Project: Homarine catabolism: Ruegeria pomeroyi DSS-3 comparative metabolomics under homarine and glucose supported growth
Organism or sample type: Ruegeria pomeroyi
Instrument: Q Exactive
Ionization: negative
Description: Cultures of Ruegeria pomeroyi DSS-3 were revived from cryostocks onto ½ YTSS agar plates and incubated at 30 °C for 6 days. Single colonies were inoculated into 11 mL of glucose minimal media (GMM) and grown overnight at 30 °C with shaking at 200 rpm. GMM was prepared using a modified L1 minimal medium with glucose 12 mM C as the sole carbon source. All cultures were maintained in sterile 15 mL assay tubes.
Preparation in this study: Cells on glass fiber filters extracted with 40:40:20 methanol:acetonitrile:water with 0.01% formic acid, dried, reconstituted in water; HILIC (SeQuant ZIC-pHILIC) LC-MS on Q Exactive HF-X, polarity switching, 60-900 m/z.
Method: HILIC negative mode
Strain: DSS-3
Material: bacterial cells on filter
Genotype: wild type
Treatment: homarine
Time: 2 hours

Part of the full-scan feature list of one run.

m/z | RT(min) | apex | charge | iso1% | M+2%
116.0342 | 24.76 | 4.0e5 | - | - | -
89.0133 | 24.76 | 3.4e5 | - | - | -
177.0411 | 24.76 | 3.3e5 | - | - | -
130.0135 | 24.76 | 2.7e5 | - | - | -
171.0404 | 24.76 | 2.3e5 | - | - | -
124.0393 | 24.76 | 2.3e5 | - | - | -
96.0555 | 24.76 | 2.0e5 | - | - | -
157.0610 | 24.76 | 2.0e5 | - | - | -
80.0130 | 24.76 | 1.7e5 | - | - | -
117.0295 | 24.76 | 1.6e5 | - | - | -
142.0401 | 24.76 | 1.6e5 | - | - | -
151.0140 | 24.76 | 1.4e5 | - | - | -
84.0443 | 24.76 | 1.4e5 | - | - | -
147.0555 | 24.76 | 1.3e5 | - | - | -
115.0291 | 24.76 | 1.3e5 | - | - | -
165.0492 | 24.76 | 1.2e5 | - | - | -
239.0784 | 24.76 | 1.1e5 | - | - | -
246.0996 | 24.76 | 1.0e5 | - | - | -
156.0294 | 24.76 | 1.0e5 | - | - | -
108.0079 | 24.76 | 9.5e4 | - | - | -
250.0946 | 24.76 | 9.5e4 | - | - | -
260.0789 | 24.76 | 9.2e4 | - | - | -
251.0786 | 24.76 | 9.1e4 | - | - | -
226.0731 | 24.76 | 7.8e4 | - | - | -
68.0241 | 24.76 | 7.4e4 | - | - | -
169.0724 | 24.76 | 7.4e4 | - | - | -
66.0337 | 24.76 | 7.3e4 | - | - | -
227.0573 | 24.76 | 6.6e4 | - | - | -
68.9970 | 24.77 | 8.7e4 | - | - | -
64.0055 | 24.77 | 7.8e4 | - | - | -
129.0911 | 24.79 | 1.4e5 | - | - | -
121.0282 | 24.79 | 1.3e5 | - | - | -
87.0269 | 24.79 | 1.3e5 | - | - | -
165.0410 | 24.80 | 3.5e5 | - | - | -
167.0455 | 24.80 | 3.5e5 | - | - | -
154.0249 | 24.80 | 2.4e5 | - | - | -
153.0661 | 24.80 | 2.1e5 | - | - | -
96.0317 | 24.80 | 1.9e5 | - | - | -
174.0302 | 24.80 | 1.6e5 | - | - | -
153.0490 | 24.80 | 1.2e5 | - | - | -
